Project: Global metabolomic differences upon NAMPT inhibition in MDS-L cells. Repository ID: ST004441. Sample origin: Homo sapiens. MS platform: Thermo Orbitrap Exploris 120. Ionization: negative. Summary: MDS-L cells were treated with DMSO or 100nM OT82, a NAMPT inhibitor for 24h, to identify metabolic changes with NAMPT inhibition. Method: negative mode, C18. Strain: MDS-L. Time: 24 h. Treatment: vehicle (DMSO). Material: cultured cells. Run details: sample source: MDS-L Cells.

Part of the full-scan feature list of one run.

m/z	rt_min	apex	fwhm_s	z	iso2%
94.925	0.65	8.2e7	2	-	-
268.801	0.65	3.8e7	1	-	-
270.798	0.65	2.5e7	1	-	-
266.804	0.65	2.2e7	1	-	-
150.887	0.65	1.3e7	2	-	-
210.842	0.65	1.1e7	1	-	-
208.845	0.65	8.5e6	1	-	-
212.839	0.65	5.6e6	1	-	-
558.594	0.65	3.8e6	1	-	-
794.423	0.65	3.1e6	1	-	-
796.420	0.65	3.1e6	1	-	-
284.775	0.65	2.9e6	1	-	-
234.869	0.65	2.9e6	2	-	-
564.585	0.65	2.3e6	1	-	-
282.778	0.65	2.2e6	1	-	-
286.772	0.65	2.0e6	1	-	-
676.508	0.65	1.9e6	1	-	-
798.417	0.65	1.8e6	1	-	-
214.836	0.65	1.4e6	1	-	-
518.607	0.65	1.3e6	1	-	-
616.553	0.65	1.3e6	1	-	-
556.597	0.65	1.2e6	1	-	-
800.414	0.65	1.1e6	1	-	-
812.394	0.65	1.1e6	1	-	-
108.902	0.65	1.1e6	2	-	-
460.648	0.65	1.1e6	1	-	-
790.428	0.65	1.1e6	1	-	-
342.733	0.65	9.8e5	1	-	-
110.899	0.65	9.8e5	2	-	-
344.731	0.65	8.9e5	1	-	-
402.689	0.65	8.4e5	1	-	-
458.651	0.65	8.3e5	1	-	-
296.822	0.65	6.5e5	1	-	-
332.751	0.65	6.4e5	1	-	-
722.495	0.65	5.7e5	1	-	-
705.487	0.65	4.5e5	1	-	-
278.830	0.66	7.3e6	1	-	-
292.845	0.66	6.8e6	1	-	-
276.833	0.66	5.5e6	1	-	-
290.848	0.66	5.3e6	1	-	-
280.827	0.66	3.3e6	1	-	-
350.804	0.66	2.3e6	1	-	-
220.871	0.66	2.3e6	1	-	-
348.807	0.66	1.6e6	1	-	-
146.983	0.66	1.0e6	1	-	-
510.666	0.66	8.9e5	1	-	-
314.893	0.66	5.3e6	1	-	-
316.890	0.66	5.1e6	1	-	-
300.877	0.66	4.4e6	1	-	-
302.874	0.66	3.9e6	1	-	-
89.024	0.66	3.2e6	2	-	-
294.842	0.66	3.2e6	1	-	-
374.848	0.66	2.7e6	1	-	-
234.887	0.66	2.5e6	1	-	-
232.890	0.66	2.4e6	1	-	-
218.874	0.66	2.2e6	1	-	-
372.851	0.66	1.8e6	1	-	-
171.028	0.66	1.7e6	1	-	-
318.887	0.66	1.7e6	1	-	-
286.861	0.66	1.6e6	1	-	-
288.859	0.66	1.4e6	1	-	-
304.871	0.66	1.3e6	1	-	-
442.836	0.66	1.2e6	1	-	-
316.872	0.66	9.0e5	1	-	-
174.931	0.66	8.8e5	1	-	-
228.903	0.66	8.3e5	1	-	-
454.854	0.66	7.1e5	1	-	-
176.928	0.66	5.9e5	1	-	-
304.853	0.66	5.6e5	1	-	-
116.973	0.67	2.9e7	6	-	-
102.957	0.67	1.8e7	3	-	-
118.970	0.67	1.0e7	6	-	-
104.954	0.67	6.4e6	2	-	-
338.937	0.67	6.0e6	2	1	67
324.922	0.67	4.7e6	2	-	-
420.940	0.67	3.9e6	3	1	68
406.925	0.67	3.8e6	2	-	-
256.934	0.67	3.5e6	2	-	-
242.918	0.67	3.0e6	1	-	-
326.919	0.67	3.0e6	2	-	-
398.893	0.67	2.6e6	1	-	-
396.896	0.67	2.6e6	1	-	-
198.976	0.67	2.3e6	6	-	-
408.922	0.67	2.2e6	2	-	-
384.877	0.67	2.1e6	1	-	-
310.906	0.67	2.0e6	1	-	-
382.880	0.67	2.0e6	1	-	-
258.931	0.67	2.0e6	2	-	-
488.928	0.67	1.9e6	2	-	-
244.916	0.67	1.8e6	1	-	-
258.913	0.67	1.2e6	4	-	-
244.898	0.67	1.1e6	2	-	-
184.960	0.67	1.1e6	3	-	-
306.077	0.67	9.7e5	2	-	-
394.906	0.67	9.6e5	1	-	-
474.912	0.67	9.1e5	2	-	-
336.948	0.67	9.0e5	3	-	-
562.899	0.67	8.5e5	2	-	-
546.886	0.67	8.4e5	2	-	-
548.884	0.67	7.5e5	2	-	-
370.861	0.67	7.4e5	1	-	-
560.902	0.67	7.4e5	2	-	-
200.973	0.67	7.3e5	5	-	-
398.875	0.67	6.3e5	2	-	-
620.858	0.67	5.9e5	2	-	-
702.861	0.67	5.9e5	2	-	-
630.887	0.67	5.6e5	2	-	-
354.911	0.67	4.9e5	2	-	-
424.934	0.67	4.8e5	2	-	-
534.868	0.67	4.6e5	1	-	-
618.861	0.67	4.5e5	1	-	-
124.007	0.67	4.5e5	1	-	-
532.871	0.67	4.2e5	1	-	-
266.963	0.67	4.7e6	4	1	32
334.950	0.67	2.4e6	3	-	-
416.953	0.67	2.2e6	3	-	-
502.944	0.67	1.9e6	4	-	-
252.947	0.67	1.8e6	2	-	-
392.909	0.67	1.3e6	1	-	-
344.979	0.67	1.2e6	3	-	-
225.062	0.67	8.9e5	2	-	-
688.845	0.67	6.4e5	1	-	-
281.982	0.67	6.0e5	5	-	-
320.935	0.67	5.8e5	2	-	-
254.944	0.67	5.4e5	2	-	-
628.889	0.67	4.8e5	2	-	-
476.909	0.67	4.4e5	2	-	-
246.895	0.67	4.1e5	2	-	-
348.966	0.68	6.5e6	5	1	32
276.992	0.68	3.8e6	4	1	-
440.998	0.68	3.0e6	11	-	-
179.056	0.68	2.5e6	2	-	-
164.957	0.68	1.7e6	5	-	-
346.056	0.68	1.2e6	1	-	-
114.056	0.68	1.0e6	1	-	-
426.982	0.68	8.8e5	4	-	-
254.926	0.68	7.7e5	3	-	-
418.950	0.68	6.7e5	4	-	-
490.907	0.68	5.7e5	3	-	-
556.915	0.68	5.4e5	2	-	-
484.941	0.68	4.6e5	2	-	-
112.986	0.68	6.3e6	4	-	-
430.969	0.68	4.9e6	5	-	-
358.995	0.68	4.5e6	5	-	-
198.075	0.68	3.1e6	1	-	-
512.972	0.68	2.9e6	6	1	31
282.976	0.68	2.7e6	6	1	-
218.103	0.68	2.1e6	1	-	-
498.957	0.68	1.2e6	3	-	-
180.067	0.68	1.2e6	1	-	-
504.940	0.68	1.1e6	4	1	23
490.925	0.68	1.1e6	3	-	-
432.948	0.68	1.1e6	6	-	-
194.989	0.68	1.1e6	3	-	-
580.960	0.68	1.1e6	3	-	-
570.931	0.68	1.0e6	3	-	-
408.904	0.68	8.8e5	3	-	-
262.976	0.68	8.4e5	2	-	-
572.928	0.68	7.7e5	2	-	-
586.944	0.68	7.6e5	5	-	-
652.934	0.68	6.6e5	3	-	-
662.963	0.68	5.6e5	4	-	-
260.910	0.68	5.6e5	3	-	-
402.938	0.68	5.2e5	2	-	-
572.910	0.68	4.4e5	2	-	-
186.957	0.68	4.3e5	3	-	-
362.982	0.69	9.7e6	6	-	-
280.979	0.69	7.5e6	6	-	-
212.090	0.69	4.8e6	1	-	-
282.958	0.69	3.5e6	6	-	-
130.087	0.69	3.4e6	1	-	-
364.979	0.69	3.2e6	6	-	-
446.982	0.69	2.2e6	6	-	-
523.001	0.69	1.9e6	11	-	-
239.077	0.69	1.9e6	2	-	-
594.975	0.69	1.8e6	5	1	34
188.046	0.69	1.6e6	1	-	-
374.014	0.69	1.5e6	12	1	-
584.947	0.69	1.4e6	5	-	-
376.097	0.69	1.2e6	1	-	-
676.978	0.69	1.1e6	5	1	25
340.916	0.69	1.1e6	5	-	-
294.093	0.69	1.1e6	1	-	-
362.081	0.69	9.2e5	1	-	-
422.920	0.69	8.6e5	5	-	-
445.988	0.69	7.5e5	6	-	-
444.084	0.69	6.9e5	1	-	-
190.043	0.69	6.7e5	1	-	-
642.905	0.69	6.6e5	3	-	-
100.934	0.69	6.5e5	2	-	-
668.947	0.69	6.3e5	4	-	-
164.072	0.69	5.9e5	1	-	-
748.953	0.69	5.9e5	3	-	-
504.923	0.69	5.8e5	5	-	-
654.931	0.69	5.8e5	2	-	-
130.944	0.69	5.5e5	2	-	-
280.078	0.69	4.2e5	1	-	-
268.942	0.69	2.3e6	5	-	-
432.966	0.69	1.5e6	4	-	-
200.955	0.69	8.4e5	5	-	-
336.930	0.69	7.5e5	3	-	-
446.943	0.69	5.8e5	5	-	-
586.926	0.69	4.8e5	3	-	-
734.937	0.69	4.3e5	3	-	-
736.934	0.69	4.1e5	3	-	-
758.981	0.69	4.1e5	4	-	-
610.950	0.69	4.0e5	6	-	-
127.001	0.70	2.7e7	12	1	1
209.004	0.70	4.2e6	11	-	-
178.973	0.70	3.3e6	6	-	-
350.945	0.70	1.7e6	5	-	-
508.985	0.70	5.7e5	3	-	-
528.947	0.70	5.2e5	6	-	-
306.981	0.70	4.1e5	12	-	-
373.010	0.70	1.4e7	11	-	-
291.007	0.70	1.3e7	11	1	2
444.985	0.70	7.0e6	6	-	-
526.988	0.70	3.7e6	6	1	30
260.976	0.70	2.3e6	6	-	-
246.960	0.70	9.3e5	5	-	-
666.949	0.70	6.3e5	6	-	-
307.027	0.70	5.6e5	11	-	-
359.998	0.70	4.3e5	3	-	-
608.991	0.70	2.6e6	6	-	-
364.961	0.70	2.6e6	6	-	-
446.964	0.70	1.7e6	6	-	-
690.994	0.70	1.3e6	6	-	-
363.985	0.70	9.6e5	5	-	-
514.951	0.70	8.4e5	5	-	-
608.908	0.70	5.6e5	4	-	-
596.955	0.70	4.6e5	5	-	-
618.936	0.70	4.5e5	6	-	-
692.991	0.70	4.1e5	6	-	-
610.988	0.71	7.6e5	6	-	-
690.911	0.71	4.5e5	5	-	-
772.914	0.71	4.3e5	3	-	-
99.006	0.73	1.7e6	3	-	-
528.967	0.73	9.4e5	7	-	-
378.956	0.73	8.3e5	5	-	-
796.958	0.73	5.6e5	5	-	-
772.996	0.73	5.0e5	10	-	-
298.932	0.73	4.4e5	6	-	-
320.971	0.74	6.1e5	5	-	-
624.965	0.74	5.2e5	6	-	-
104.954	0.74	1.6e6	2	-	-
632.952	0.74	6.7e5	6	1	-
700.940	0.74	4.7e5	6	1	-
460.959	0.74	8.4e5	6	-	-
542.962	0.74	6.0e5	6	-	-
610.970	0.75	6.3e5	6	-	-
402.974	0.75	5.7e5	6	-	-
550.949	0.75	5.1e5	5	-	-
181.009	0.76	1.6e6	4	-	-
714.955	0.76	6.4e5	6	1	21
387.026	0.78	2.7e7	11	-	-
455.014	0.78	9.6e6	11	1	3
537.017	0.78	6.5e6	11	1	-
701.023	0.78	2.2e6	6	-	-
403.000	0.78	2.1e6	9	1	9
716.042	0.78	7.8e5	5	-	-
389.030	0.78	6.7e5	11	-	-
471.034	0.78	5.1e5	10	-	-
619.020	0.79	3.7e6	11	1	-
605.004	0.79	1.2e6	11	1	-
634.994	0.79	1.1e6	6	-	-
806.987	0.79	7.6e5	5	-	-
716.997	0.79	5.5e5	6	-	-
166.994	0.79	7.0e5	9	-	-
672.971	0.79	4.1e5	6	-	-
560.978	0.80	1.3e6	5	-	-
248.997	0.80	8.1e5	6	-	-
84.991	0.80	6.8e5	13	-	-
614.986	0.80	6.0e5	4	-	-
696.989	0.80	4.4e5	6	-	-
577.010	0.80	4.2e5	5	-	-
99.006	0.80	3.7e6	8	-	-
181.009	0.80	3.3e6	6	-	-
263.012	0.80	2.8e6	6	1	-
410.987	0.80	1.8e6	5	1	-
331.000	0.80	1.7e6	6	-	-
413.003	0.80	1.6e6	6	-	-
495.006	0.80	1.0e6	6	1	-
388.984	0.80	9.6e5	11	-	-
113.022	0.80	9.5e5	5	-	-
591.025	0.80	8.1e5	5	1	-
702.026	0.80	5.1e5	5	1	-
180.067	0.80	4.2e5	1	-	-
836.976	0.80	4.1e5	5	-	-
141.017	0.81	9.0e7	11	1	1
345.015	0.81	4.5e6	6	1	-
427.019	0.81	3.4e6	5	1	-
574.994	0.81	2.2e6	5	1	-
509.022	0.81	1.9e6	5	1	-
212.090	0.81	1.2e6	2	-	-
320.997	0.81	1.2e6	11	-	-
130.087	0.81	9.2e5	1	-	-
615.996	0.81	4.4e5	4	-	-
305.023	0.81	2.8e7	12	1	-
469.029	0.81	1.8e7	11	1	-
223.020	0.81	1.3e7	11	1	2
551.032	0.81	1.2e7	10	1	4
633.035	0.81	6.3e6	8	1	-
388.029	0.81	3.1e6	11	-	-
567.006	0.81	2.2e6	6	1	9
492.990	0.81	1.8e6	5	1	-
739.000	0.81	1.7e6	5	1	-
649.009	0.81	1.5e6	6	-	-
724.984	0.81	9.7e5	5	-	-
478.975	0.81	9.7e5	6	-	-
731.013	0.81	8.7e5	6	1	-
903.006	0.81	6.9e5	5	-	-
78.919	0.81	6.8e5	63	-	-
697.998	0.81	6.0e5	4	-	-
442.993	0.81	5.5e5	6	-	-
926.967	0.81	4.8e5	4	-	-
865.029	0.81	4.8e5	4	-	-
780.001	0.81	4.7e5	4	-	-
124.002	0.81	4.1e5	12	-	-
715.039	0.82	3.4e6	8	-	-
485.003	0.82	2.3e6	6	-	-
656.997	0.82	1.8e6	5	1	-
552.991	0.82	1.2e6	6	-	-
642.981	0.82	1.2e6	5	-	-
821.003	0.82	1.2e6	5	-	-
470.987	0.82	1.1e6	8	1	-
797.041	0.82	9.5e5	6	1	-
396.972	0.82	9.2e5	6	-	-
687.007	0.82	7.2e5	6	1	-
783.026	0.82	6.3e5	11	-	-
888.990	0.82	6.0e5	5	-	-
762.960	0.82	5.1e5	4	1	-
731.992	0.82	4.8e5	3	2	-
879.045	0.82	4.4e5	5	1	-
754.974	0.82	4.3e5	5	-	-
628.966	0.82	4.0e5	5	-	-
844.964	0.82	4.5e5	5	-	-
532.983	0.83	4.0e5	6	-	-
590.968	0.84	5.9e5	6	-	-
649.989	0.84	5.2e5	5	-	-
156.991	0.86	8.7e5	9	-	-
328.984	0.86	8.2e5	6	-	-
360.989	0.86	4.7e5	6	-	-
246.981	0.87	1.0e6	5	1	-
314.969	0.87	4.3e5	4	-	-
232.966	0.88	4.8e5	5	1	-
130.087	0.90	7.0e5	3	1	-
96.970	0.95	1.6e6	25	-	-
83.025	1.15	5.1e5	52	-	-
217.003	1.18	7.2e5	27	-	-
202.987	1.23	4.0e5	32	1	-
241.083	1.74	4.6e5	1	1	-
236.971	1.76	4.7e5	51	-	-
261.134	1.77	4.0e5	1	-	-
235.974	1.78	9.8e5	51	-	-
168.989	1.78	4.6e6	1	1	-
212.979	1.78	2.2e6	1	1	-
234.976	1.78	1.2e6	51	-	-
353.049	1.78	9.3e5	1	1	-
333.091	1.78	4.7e6	1	1	5
192.049	1.78	3.8e6	1	1	4
289.102	1.78	1.1e6	1	1	-
215.129	1.78	4.8e5	1	1	-
201.026	1.78	4.1e5	7	1	-
221.082	1.79	1.1e6	1	1	-
214.145	1.79	9.7e5	1	1	-
374.222	1.80	1.3e6	2	1	29
241.072	1.80	6.5e5	1	2	-
384.250	1.80	5.1e5	2	1	-
401.241	1.80	5.0e5	2	-	-
398.266	1.80	4.2e5	2	-	-
417.213	1.80	4.0e5	2	1	-
248.080	1.81	4.4e6	2	2	-
487.306	1.81	1.3e6	2	1	30
514.325	1.81	6.4e5	2	1	-
569.265	1.81	4.5e5	2	1	-
497.167	1.81	4.0e5	2	1	-
249.078	1.81	4.0e5	2	2	-
255.088	1.81	5.9e5	2	2	-
171.103	1.81	4.7e5	4	1	-
600.390	1.81	4.5e5	2	-	-
431.229	1.82	8.7e5	1	1	-
149.061	1.82	8.4e5	2	1	-
229.145	1.82	5.2e5	2	-	-
185.118	1.82	4.4e5	3	-	-
228.161	1.82	1.2e6	2	1	-
161.046	1.82	1.0e6	3	1	4
187.134	1.82	1.0e6	3	1	-
179.057	1.82	7.6e5	2	-	-
285.134	1.83	4.6e5	2	1	-
318.980	1.83	9.1e5	1	-	-
362.970	1.83	8.7e5	1	1	-
315.181	1.83	5.7e5	2	1	-
126.965	1.83	9.5e5	58	-	-
299.044	1.84	1.8e6	4	1	13
331.140	1.84	5.2e5	4	1	-
447.134	1.84	1.5e6	2	1	-
317.124	1.84	4.0e5	4	1	-
243.160	1.85	2.1e6	2	1	-
239.078	1.86	2.5e7	6	1	7
242.176	1.86	2.5e7	1	1	1
